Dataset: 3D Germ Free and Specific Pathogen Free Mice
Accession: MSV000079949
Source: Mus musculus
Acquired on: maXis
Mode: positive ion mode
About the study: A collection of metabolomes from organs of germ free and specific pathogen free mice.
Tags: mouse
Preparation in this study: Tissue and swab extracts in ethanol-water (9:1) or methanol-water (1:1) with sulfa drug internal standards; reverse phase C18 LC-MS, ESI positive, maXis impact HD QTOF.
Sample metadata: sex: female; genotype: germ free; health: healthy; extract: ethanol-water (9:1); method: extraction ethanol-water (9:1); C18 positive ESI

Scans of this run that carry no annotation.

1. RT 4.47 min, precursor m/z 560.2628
86.0945=140, 102.0519=92, 110.0735=129, 129.1010=121, 140.0970=136, 189.1266=106, 207.9519=69, 215.1363=101, 226.1223=95, 241.0901=75, 248.1188=62, 263.0536=73, 325.2473=84, 328.0927=65, 361.1474=78, 399.3276=92, 411.0795=93, 439.2884=77, 444.2017=71, 458.8116=73, 474.4889=127, 490.1743=82, 516.4888=97, 518.2205=95, 521.2977=121, 522.2125=80, 524.2383=65, 536.2261=73, 538.2073=84, 539.2594=65, 540.2360=118, 542.3102=123, 543.2642=88, 545.2212=125, 557.2555=88, 560.2608=999

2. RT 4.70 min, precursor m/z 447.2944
87.0433=160, 129.0987=100, 139.0613=139, 150.0217=91, 154.9407=113, 178.0949=104, 181.0570=121, 187.0818=102, 197.0425=132, 202.1120=143, 206.9384=106, 228.9859=82, 233.0739=91, 237.1704=111, 242.1990=132, 273.1825=100, 281.1047=89, 282.9875=89, 303.1786=108, 309.0737=106, 312.3463=115, 313.2112=106, 316.8842=97, 331.2183=117, 337.2144=141, 338.1751=108, 355.0497=113, 357.1166=117, 359.1404=85, 380.0113=89, 405.1962=111, 427.8193=154, 428.9219=89, 431.2924=113, 445.2496=137, 447.2923=999

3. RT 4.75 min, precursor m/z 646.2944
95.0941=166, 101.1062=104, 130.0876=127, 132.1087=123, 139.0847=104, 196.0587=130, 215.0721=143, 258.1024=134, 313.7602=109, 325.2436=118, 328.0386=104, 337.2527=208, 347.1052=143, 382.0872=113, 462.2760=153, 463.2744=150, 480.2746=120, 481.0758=136, 504.4167=157, 517.1710=113, 535.6323=157, 554.2424=999, 555.2512=127, 556.2472=164, 557.2386=210, 560.3070=109, 561.2861=171, 564.2476=148, 570.2460=118, 572.2602=136, 581.2162=123, 584.2681=127, 591.7153=109, 601.1674=132, 607.2262=146, 628.2129=118

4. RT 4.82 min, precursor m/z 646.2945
79.0815=127, 115.0312=156, 129.1004=145, 164.0782=136, 176.0450=105, 184.0706=127, 199.1774=123, 225.1698=116, 240.1000=105, 268.1203=127, 272.0863=107, 274.9168=131, 289.1875=169, 301.0813=107, 305.0540=131, 334.1225=105, 374.1826=110, 385.0071=138, 395.2625=116, 401.0774=138, 413.9259=140, 437.1662=136, 445.0485=105, 462.2633=118, 480.2872=140, 481.2941=107, 498.2968=125, 513.7954=129, 538.3042=107, 554.2454=999, 555.2587=259, 556.2425=270, 573.2609=131, 583.7208=140, 590.1499=112, 596.2162=112

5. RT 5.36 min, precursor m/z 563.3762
120.0438=75, 139.0708=89, 184.9618=75, 225.1669=79, 228.0726=88, 229.0734=104, 251.1782=86, 258.9177=66, 282.9644=73, 288.1171=73, 293.0678=81, 296.1556=79, 305.0056=76, 320.0132=92, 332.1925=63, 335.0863=63, 335.2101=63, 338.8338=97, 356.9254=63, 370.2098=66, 373.2106=63, 383.0168=65, 391.1358=117, 397.3046=73, 426.8910=89, 432.9912=84, 434.0756=86, 435.0121=81, 459.4040=92, 465.1225=96, 470.0399=91, 512.9535=89, 519.2170=66, 535.2327=73, 558.1594=97, 563.3755=999

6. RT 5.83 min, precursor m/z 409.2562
55.0724=62, 152.9845=95, 155.0815=71, 171.9308=122, 189.1673=90, 215.0981=90, 217.0793=65, 238.9122=81, 239.1212=42, 269.1346=92, 270.1415=72, 271.3290=113, 278.8791=62, 297.8748=101, 298.0326=90, 308.9650=71, 311.1842=85, 319.2022=88, 323.2337=90, 337.1556=44, 337.1921=42, 339.2247=72, 355.2141=51, 368.8143=41, 391.0013=136, 391.1900=64, 391.2372=106, 403.8124=55, 407.2404=127, 409.2557=999

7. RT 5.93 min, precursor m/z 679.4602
170.1372=100, 178.9315=122, 196.0059=124, 205.0981=117, 211.0622=106, 245.0442=137, 289.1232=132, 301.1122=82, 312.9825=124, 325.2113=91, 331.2291=115, 335.0569=98, 348.1282=87, 349.2009=128, 356.0393=122, 409.0145=96, 411.0553=82, 428.1688=102, 440.1845=89, 456.7403=78, 471.9462=130, 479.2247=85, 484.0103=113, 494.9388=117, 519.0986=122, 526.0512=87, 528.9777=104, 532.1829=82, 533.0178=106, 534.9517=113, 545.0633=122, 551.7433=111, 557.2997=102, 573.6880=87, 582.0936=106, 679.4612=999

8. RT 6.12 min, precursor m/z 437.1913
156.9115=98, 167.1068=66, 167.8837=176, 184.0732=94, 187.0273=91, 207.0241=89, 212.0133=153, 229.0399=137, 231.1144=132, 234.8829=112, 261.0230=80, 279.0752=119, 293.0572=128, 298.9876=105, 303.1187=100, 303.1577=57, 304.1241=68, 320.0127=100, 323.1890=110, 332.0000=141, 334.2458=59, 337.2033=98, 357.9847=82, 358.8879=80, 359.1893=57, 367.2167=89, 381.1939=91, 391.1470=135, 391.2846=146, 397.1337=98, 401.2364=94, 407.0508=89, 408.0782=91, 409.1390=116, 409.8952=107, 437.1932=999

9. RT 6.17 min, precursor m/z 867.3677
86.0982=35, 154.0190=24, 167.1967=26, 205.7704=30, 226.0594=24, 244.1332=21, 252.9610=26, 279.2878=20, 281.1346=30, 285.1014=22, 311.1529=26, 319.1563=22, 349.9366=35, 433.7603=21, 438.1973=28, 453.1670=999, 453.2635=57, 454.1727=204, 454.2393=33, 455.1710=129, 456.9015=24, 457.2543=23, 485.2310=22, 486.9841=21, 550.1288=25, 557.1399=23, 625.1044=23, 627.0524=24, 718.0453=21, 755.6685=29, 788.3920=24, 805.9307=21, 834.7327=25

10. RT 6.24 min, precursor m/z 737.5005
152.0565=141, 184.0718=132, 234.1308=179, 283.1577=126, 298.2694=176, 350.2524=123, 369.1870=179, 370.1936=111, 425.1093=117, 427.1981=129, 438.1802=117, 447.1512=132, 450.8156=108, 464.8770=199, 465.7690=111, 481.0229=141, 484.1452=141, 492.7560=120, 513.2314=138, 525.0753=111, 548.9633=114, 555.1658=135, 563.4869=144, 569.3248=141, 573.0161=199, 599.5009=202, 607.7153=129, 611.8091=164, 623.2198=120, 626.9920=138, 641.1323=117, 641.2631=164, 694.3637=117, 702.3906=120, 735.4518=120, 737.5045=999

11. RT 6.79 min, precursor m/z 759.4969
86.0946=55, 104.1073=92, 105.1129=47, 124.9964=51, 184.0741=229, 185.0707=48, 304.1867=59, 313.2114=62, 337.2620=44, 337.3971=45, 338.9105=53, 345.2156=63, 354.2862=45, 355.0499=59, 359.6871=75, 371.1588=46, 372.2011=66, 389.2281=46, 390.3772=44, 391.2461=999, 392.2479=253, 393.1195=48, 393.2485=43, 394.2476=48, 394.9267=47, 396.2789=45, 433.2185=49, 449.4332=47, 459.2401=48, 482.9834=48, 490.2449=64, 496.3383=79, 507.8247=44, 515.3159=51, 663.3279=59, 720.3276=55

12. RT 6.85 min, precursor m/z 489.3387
96.9875=89, 97.0266=85, 105.0740=83, 112.9998=94, 129.0692=102, 141.9168=87, 164.9194=74, 169.0369=100, 203.1184=68, 209.0826=108, 235.1357=102, 250.9603=70, 256.9442=74, 259.0131=81, 271.0475=106, 279.0086=94, 291.2155=115, 305.1751=66, 315.1876=83, 333.9586=83, 359.2267=64, 371.1606=113, 373.2291=81, 383.1561=74, 396.1596=81, 401.1685=76, 402.1844=62, 405.1638=96, 409.1789=79, 415.1719=89, 417.1955=74, 419.1786=106, 423.5167=64, 437.1898=157, 487.3376=93, 489.3384=999

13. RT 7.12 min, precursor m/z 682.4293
104.1082=119, 124.9942=113, 131.9352=98, 144.9788=90, 159.9115=131, 161.0648=125, 184.0732=999, 185.0762=82, 186.0746=119, 302.1206=107, 308.8713=92, 313.2748=90, 317.2101=100, 338.2376=100, 347.1241=107, 353.2918=102, 365.1669=96, 368.2160=100, 371.1743=131, 373.2798=84, 383.1725=96, 385.1908=90, 385.2298=125, 391.2813=92, 399.2088=90, 406.7547=117, 429.0294=88, 466.1477=102, 473.9309=107, 539.3844=105, 552.2624=98, 554.9705=86, 597.3190=86, 600.8270=88, 632.3955=167, 679.3461=88

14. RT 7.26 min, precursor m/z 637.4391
83.0852=96, 107.0516=104, 116.0053=127, 120.0675=100, 184.0734=944, 184.0974=82, 185.0723=104, 199.0958=84, 216.1432=104, 227.1934=115, 242.0782=121, 242.2823=141, 278.8659=158, 292.7577=92, 315.2441=84, 317.1599=88, 317.2047=999, 319.2290=125, 321.2370=100, 339.2614=156, 341.2090=102, 343.2214=182, 344.2276=188, 349.2397=123, 350.2452=162, 358.9217=86, 366.2116=129, 391.0289=96, 467.3106=84, 492.0328=88, 493.3477=90, 511.1308=113, 529.2242=115, 530.0019=117, 561.3846=104, 635.1469=86

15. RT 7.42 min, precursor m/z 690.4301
86.1072=111, 151.1483=121, 164.9498=103, 184.0750=999, 198.0087=124, 204.0854=111, 252.9004=98, 254.1412=105, 267.1375=115, 277.1652=94, 287.1688=103, 300.9702=107, 339.1840=159, 345.9241=101, 347.2156=101, 349.2318=237, 361.2108=94, 365.2265=121, 367.3189=101, 388.2620=142, 395.2812=107, 398.1319=109, 431.8571=94, 446.2180=126, 499.2012=101, 501.3665=96, 505.2597=109, 520.2485=111, 532.3605=96, 591.3176=121, 605.2769=121, 625.3102=101, 646.3871=109, 669.4736=111, 673.4244=101, 688.4097=145

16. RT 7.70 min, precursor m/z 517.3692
97.1012=67, 115.0142=173, 130.1036=135, 143.0204=137, 162.9827=84, 181.0224=142, 195.0054=91, 206.0330=89, 218.0826=89, 220.9896=70, 232.0252=135, 251.9979=156, 277.0337=142, 289.1234=149, 305.2417=159, 312.0164=146, 321.2055=101, 335.0062=178, 353.3665=82, 363.2473=108, 385.0931=86, 386.9405=79, 389.2627=82, 406.2175=82, 416.3359=74, 432.0816=77, 451.2303=127, 457.9395=74, 467.2985=84, 485.3279=125, 514.8821=55, 515.1257=77, 515.3177=118, 515.3649=60, 517.3685=999

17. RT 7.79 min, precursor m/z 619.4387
63.0690=114, 99.0798=120, 135.0864=85, 141.0563=83, 178.1295=85, 178.9050=103, 184.0739=563, 227.0290=92, 231.0803=173, 237.9365=120, 265.1276=83, 278.8895=103, 311.1847=131, 321.2448=92, 325.8248=112, 339.2033=118, 346.2986=96, 347.2388=90, 354.3012=125, 363.2547=120, 364.2556=153, 366.3491=107, 385.8775=99, 401.1252=101, 461.3871=77, 463.3448=94, 464.0858=105, 479.3293=94, 481.3660=96, 498.0352=114, 511.1764=94, 513.0838=90, 519.9960=92, 537.3593=134, 560.3685=77, 619.4366=999

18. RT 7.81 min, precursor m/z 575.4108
124.9965=114, 133.0794=73, 135.1166=95, 153.0267=103, 215.1249=142, 226.8944=99, 245.0414=97, 265.0405=127, 267.1709=67, 270.1489=110, 270.2371=86, 277.1198=73, 291.9562=95, 293.0168=99, 293.2755=54, 296.3097=131, 298.2496=174, 320.2018=88, 321.1807=77, 327.2259=105, 346.8613=92, 348.2288=56, 349.2422=90, 377.2114=69, 412.3828=67, 412.7745=54, 442.3188=103, 475.1088=86, 479.1557=69, 513.7328=120, 550.5214=118, 558.3948=73, 575.4124=999

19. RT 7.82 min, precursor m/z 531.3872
79.0692=176, 124.9387=87, 143.0180=139, 147.0662=115, 164.9274=113, 189.1240=100, 196.9898=89, 203.1444=91, 227.9796=122, 238.0655=78, 243.0694=96, 254.2118=80, 261.0492=106, 263.9187=65, 289.1810=98, 297.1109=87, 305.2083=102, 309.0741=78, 330.2173=72, 343.2316=128, 355.2787=87, 357.2485=119, 366.2010=76, 381.1480=100, 399.1970=102, 399.2407=82, 400.9743=87, 413.1946=74, 426.2137=143, 438.2979=72, 439.2306=78, 471.2992=72, 481.7613=111, 529.2985=72, 529.3854=89, 531.3878=999

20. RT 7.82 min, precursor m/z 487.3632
122.9315=115, 164.9274=97, 181.1429=59, 183.0339=61, 184.0738=158, 197.0735=87, 238.9465=100, 250.8570=78, 253.1353=165, 262.0940=102, 271.1758=76, 288.2083=93, 317.0155=128, 342.9039=67, 347.2242=117, 367.1297=119, 381.2489=63, 393.1434=111, 410.4756=134, 422.1483=65, 423.1863=72, 426.1193=134, 431.0040=82, 449.1596=93, 487.3582=999

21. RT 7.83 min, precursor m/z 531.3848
119.8522=57, 143.0204=116, 152.8939=107, 159.1482=88, 164.9529=91, 168.0463=102, 171.0566=75, 176.9219=97, 184.0762=98, 193.0092=123, 209.0946=79, 210.0731=54, 211.2560=77, 235.0936=64, 256.8173=102, 264.9596=63, 283.1083=97, 288.9276=80, 333.1316=93, 345.2269=138, 348.1768=71, 357.1433=68, 366.3303=100, 374.6522=105, 377.2384=114, 387.2144=73, 408.9065=63, 427.2156=57, 445.1118=68, 459.3402=70, 485.3106=59, 486.6603=57, 501.3549=82, 507.3593=61, 529.3534=64, 531.3875=999

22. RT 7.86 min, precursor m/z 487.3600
109.0997=119, 140.0666=85, 147.1289=153, 167.0146=71, 179.1100=67, 183.0125=107, 194.0159=95, 214.1784=119, 255.0842=101, 265.7692=67, 266.2068=159, 289.1642=83, 294.9665=77, 297.9991=121, 299.0123=71, 311.1921=83, 311.2552=65, 317.0297=67, 351.2549=52, 368.2162=67, 372.2284=69, 411.2857=69, 422.2056=95, 426.9282=87, 428.2106=127, 428.9596=73, 453.2682=73, 466.9380=107, 479.3212=99, 481.6523=99, 485.3808=105, 487.3624=999

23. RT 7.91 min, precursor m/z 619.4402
89.0579=74, 98.1070=109, 124.9965=104, 138.0600=79, 153.0882=81, 162.9422=111, 177.2049=81, 184.0727=999, 203.9924=93, 214.8714=122, 222.1615=100, 243.2926=90, 247.2807=72, 249.1629=100, 291.2468=99, 297.0733=86, 313.1554=75, 321.2463=135, 339.2146=102, 341.3198=81, 351.2512=99, 353.1239=75, 359.2615=86, 371.1668=88, 395.1642=82, 455.9893=108, 461.2510=111, 477.2344=102, 540.0126=86, 555.3360=93, 558.0093=111, 559.9974=95, 588.7607=74, 600.3852=115, 616.2342=111, 619.4395=660

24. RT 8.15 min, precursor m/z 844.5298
90.8944=147, 140.0689=107, 155.0051=99, 166.0602=103, 166.9246=107, 168.0514=109, 173.0773=103, 184.0747=999, 184.1031=107, 185.0744=105, 208.0323=95, 230.0974=117, 249.1596=133, 266.0866=125, 349.2420=95, 363.0919=141, 367.1878=117, 375.1062=99, 376.0924=97, 376.3700=105, 377.2626=426, 378.2657=202, 426.1355=139, 441.2657=139, 489.1748=95, 492.2100=99, 524.3751=131, 562.6391=125, 656.4702=103, 664.6326=192, 671.4882=115, 777.7462=109, 828.5340=137, 829.6014=105, 841.9858=101, 844.5348=228

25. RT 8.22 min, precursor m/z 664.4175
86.0946=68, 135.0080=73, 135.1027=117, 166.0628=64, 183.9360=68, 184.0726=999, 185.0734=151, 186.0963=103, 223.0274=61, 224.8748=87, 260.0801=77, 270.2175=96, 279.0823=74, 317.2102=64, 323.1967=166, 333.9775=70, 335.2528=82, 337.2294=67, 341.3119=74, 347.2538=68, 355.2300=80, 357.2072=96, 373.1378=68, 379.2758=96, 385.1752=73, 389.3217=73, 417.2533=74, 439.2030=79, 522.7880=70, 531.0286=64, 563.3987=89, 565.1459=71, 619.3320=64, 645.2578=82, 662.4430=87, 664.4228=351

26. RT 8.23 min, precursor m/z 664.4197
81.0325=73, 84.9272=77, 97.1031=58, 159.0051=62, 163.1094=59, 164.9246=79, 166.0625=74, 175.1229=68, 184.0734=999, 184.1075=90, 198.0734=64, 208.1038=96, 210.0670=54, 220.8711=81, 228.9918=77, 240.0413=67, 240.0998=62, 262.8923=64, 277.2088=58, 280.0923=65, 283.2450=70, 309.9094=71, 331.2286=122, 335.2460=85, 361.1396=56, 362.2814=76, 367.2548=70, 376.2693=70, 482.4108=58, 515.3868=68, 519.3204=70, 547.9722=56, 579.3198=62, 605.1020=64, 662.4357=90, 664.4203=102

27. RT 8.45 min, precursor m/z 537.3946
97.0877=73, 109.1019=115, 145.0993=127, 148.0031=92, 153.0539=148, 197.1853=127, 206.0847=106, 232.2133=130, 237.2230=75, 245.0696=94, 265.1734=151, 299.1946=118, 299.3116=122, 303.1342=167, 311.3395=82, 313.2048=92, 338.2892=134, 367.1986=68, 368.1973=108, 370.2064=99, 375.1991=113, 405.2651=85, 410.8788=94, 411.3182=106, 416.8031=137, 451.2478=97, 455.3446=99, 457.3447=122, 460.9439=158, 471.1573=85, 479.3563=108, 482.2723=111, 534.4794=106, 535.3401=146, 535.4357=85, 537.3948=999

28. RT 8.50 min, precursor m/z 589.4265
115.0225=117, 134.0186=124, 138.9088=153, 143.0866=157, 165.1262=86, 172.0403=137, 184.0812=161, 185.1021=113, 191.1025=119, 194.1510=141, 212.1840=117, 247.1957=113, 307.0428=102, 307.2588=119, 321.2797=91, 322.2674=119, 333.2469=106, 338.2442=144, 349.2303=108, 353.2724=80, 383.8880=86, 386.1854=108, 412.3173=88, 415.0139=122, 423.3080=86, 433.0068=102, 449.2850=115, 478.3268=91, 506.3557=99, 516.2623=108, 557.0786=104, 557.4540=99, 587.3950=166, 587.5058=88, 587.5588=110, 589.4263=999

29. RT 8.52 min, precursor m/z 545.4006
109.0622=102, 111.0789=84, 133.0930=83, 151.1462=100, 167.0272=65, 180.9019=87, 193.1222=84, 209.1231=86, 211.1228=62, 211.9497=54, 245.1686=76, 247.2459=54, 255.1790=91, 258.0481=70, 284.1792=113, 289.2212=70, 319.2261=87, 325.2256=73, 339.2800=70, 345.1562=65, 349.2046=89, 354.1888=64, 378.2849=102, 380.1817=68, 391.3477=57, 425.2903=56, 451.2468=64, 461.3314=56, 478.3330=95, 487.2650=78, 487.7829=102, 517.3655=135, 533.5090=87, 543.1899=75, 543.5236=94, 545.4006=999

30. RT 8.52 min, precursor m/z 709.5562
76.0338=62, 157.0585=59, 184.1164=68, 189.1620=54, 211.1170=75, 214.0792=61, 243.0412=77, 258.9590=58, 261.0337=75, 341.3298=54, 342.1162=49, 349.2122=108, 349.2592=57, 350.8968=57, 351.1687=66, 351.2469=56, 352.2684=67, 353.0102=57, 353.2659=999, 353.3405=81, 354.2655=279, 363.2394=54, 375.3022=56, 377.1993=56, 378.3352=67, 379.1747=71, 379.2799=692, 380.2845=310, 381.2872=61, 389.7802=50, 410.2536=53, 420.3607=54, 437.2783=54, 523.3882=56, 630.5068=71, 690.4889=65

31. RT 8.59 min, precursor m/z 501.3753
133.0886=113, 139.0077=109, 149.0691=101, 151.1490=127, 159.9870=95, 165.0884=119, 173.0069=103, 185.8904=75, 205.1098=85, 215.0055=105, 221.1523=113, 252.8920=61, 257.1871=97, 260.0322=73, 305.1100=91, 327.1362=61, 327.1902=105, 327.2297=79, 333.2515=63, 335.2504=123, 343.1987=101, 348.1733=46, 349.2275=63, 351.0390=111, 358.1661=87, 371.3316=46, 386.2881=59, 403.0949=85, 437.6907=67, 449.7119=119, 457.2773=91, 471.5412=83, 480.3402=135, 498.2754=50, 501.3730=999

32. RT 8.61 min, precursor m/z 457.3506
79.0516=133, 165.0552=66, 171.1009=120, 183.1282=70, 201.1633=89, 218.1180=56, 243.0727=85, 284.2267=62, 294.0558=108, 305.1378=75, 313.2751=102, 319.1890=60, 329.2177=85, 337.2024=102, 399.3283=75, 409.6507=102, 415.3209=62, 429.3221=58, 439.1684=133, 452.2448=54, 457.3547=999

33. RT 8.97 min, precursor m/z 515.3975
87.0730=84, 89.0840=98, 104.1084=117, 115.0221=164, 143.0127=125, 149.1343=64, 167.0734=84, 173.1268=109, 177.1305=94, 191.0257=123, 209.0856=105, 216.9239=66, 246.1250=96, 247.0334=88, 264.9915=74, 283.2637=96, 292.1425=98, 295.1162=76, 306.8897=51, 318.9539=107, 333.2762=131, 349.1636=96, 354.0876=94, 372.1701=74, 377.1529=72, 435.6834=55, 469.3112=72, 473.4543=59, 511.3918=47, 512.3362=64, 513.3896=94, 513.4662=64, 515.3903=999

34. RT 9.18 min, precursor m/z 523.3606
99.1156=110, 111.0477=101, 117.0657=110, 125.0933=106, 133.0886=112, 155.0474=136, 173.1795=112, 185.8932=110, 205.0558=110, 209.1264=114, 211.0928=248, 211.9154=99, 212.0976=108, 242.2830=125, 248.0723=92, 251.9604=123, 254.9605=101, 257.2446=105, 267.1217=297, 269.1535=97, 277.2227=95, 313.2762=205, 316.9874=88, 317.0759=101, 319.8073=84, 326.3063=84, 337.2735=99, 342.0250=110, 382.3328=118, 425.8201=106, 442.3526=84, 476.4012=105, 483.3555=86, 507.3261=120, 521.8025=112, 523.3597=999

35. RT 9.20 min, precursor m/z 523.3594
133.9729=101, 184.0843=99, 184.8889=105, 185.8849=107, 211.0965=119, 212.1034=119, 214.0621=73, 221.1907=93, 238.8759=127, 240.8524=127, 242.0880=103, 242.2829=99, 269.7015=73, 270.0706=99, 274.9698=85, 276.9677=93, 280.9918=113, 284.2601=125, 312.9514=85, 313.2748=115, 316.7749=75, 327.0175=81, 333.2768=89, 340.2955=79, 366.0451=73, 376.2276=85, 377.8835=73, 381.3288=103, 383.2018=83, 383.2336=113, 437.7904=85, 480.0438=101, 520.3184=103, 520.4590=99, 521.3445=243, 523.3600=999

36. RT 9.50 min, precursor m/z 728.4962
101.0963=185, 117.0942=346, 134.0188=158, 137.8544=148, 157.1048=193, 159.0653=172, 173.1164=172, 175.1333=132, 184.0702=368, 186.1220=338, 233.1723=148, 244.1626=199, 284.7998=164, 302.2067=145, 331.2399=148, 339.2893=156, 343.6917=134, 361.1662=172, 361.2682=145, 378.3313=166, 389.2545=140, 453.3141=148, 463.2975=188, 556.9572=191, 564.0446=137, 585.5143=148, 610.4537=158, 613.0693=150, 650.7473=134, 664.4492=188, 685.4318=999, 685.5244=153, 686.4380=956, 686.7745=158, 687.4426=274, 728.4935=295

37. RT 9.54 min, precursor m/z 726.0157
117.0885=80, 118.0960=70, 133.1047=75, 157.1260=79, 177.1150=78, 184.0736=172, 186.1197=264, 191.8347=106, 215.1513=171, 233.1714=79, 234.1833=120, 244.1635=75, 257.1967=85, 271.2087=96, 311.2976=84, 319.2057=78, 361.2758=89, 362.2784=74, 363.2927=141, 364.2561=100, 447.8212=116, 473.8534=100, 482.2678=70, 488.7766=87, 545.4310=91, 551.3102=75, 560.8588=76, 603.4077=79, 654.7607=71, 663.4635=109, 684.2672=87, 685.4354=999, 685.5984=84, 686.4387=501, 687.4413=171, 724.0519=70

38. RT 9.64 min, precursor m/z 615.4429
143.0867=98, 156.0336=63, 158.0439=115, 164.9296=78, 174.0906=76, 200.8691=80, 209.1200=117, 224.8743=63, 241.1913=85, 280.1887=109, 289.1781=82, 313.2953=115, 335.1694=74, 336.8857=85, 342.3219=76, 342.7855=80, 353.1978=69, 357.1877=89, 379.2363=78, 387.2449=83, 403.1657=72, 425.1055=69, 427.2394=104, 427.2969=83, 446.7101=109, 465.3017=91, 491.3628=63, 509.1688=83, 525.3398=128, 535.5583=95, 543.1849=65, 611.8885=109, 612.4003=82, 613.3284=100, 613.4922=69, 615.4420=999

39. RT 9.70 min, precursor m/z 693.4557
81.0701=157, 125.0962=113, 133.1043=108, 137.0944=130, 147.0852=113, 189.1182=108, 203.1241=144, 257.2502=97, 284.0952=133, 285.8066=139, 308.1515=113, 340.2910=168, 361.1432=106, 367.3156=122, 388.2861=99, 419.3218=126, 433.3586=128, 436.6713=113, 437.2111=287, 439.1880=113, 505.3444=208, 519.3549=115, 542.1661=144, 553.3269=104, 601.5032=108, 603.7285=115, 607.3799=175, 611.3867=113, 650.4121=110, 653.4980=117, 664.4758=122, 690.5059=115, 691.3821=113, 691.4566=296, 691.5135=455, 693.4507=999

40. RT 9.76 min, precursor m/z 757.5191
81.0344=100, 99.1154=127, 117.0923=139, 157.1059=97, 175.1348=220, 177.0964=114, 184.0742=999, 186.0746=116, 186.1224=229, 191.1221=95, 215.1423=248, 233.1751=313, 244.1673=105, 251.9001=102, 253.1669=98, 273.1860=97, 291.2163=102, 313.1903=89, 329.0082=91, 335.0317=100, 339.2913=97, 360.2454=100, 360.2756=122, 375.2454=95, 417.2653=93, 442.8707=107, 447.3119=122, 523.3879=104, 545.2170=97, 592.3640=97, 599.4954=98, 627.3220=89, 677.4251=102, 686.4262=138, 697.4799=132, 757.5196=420
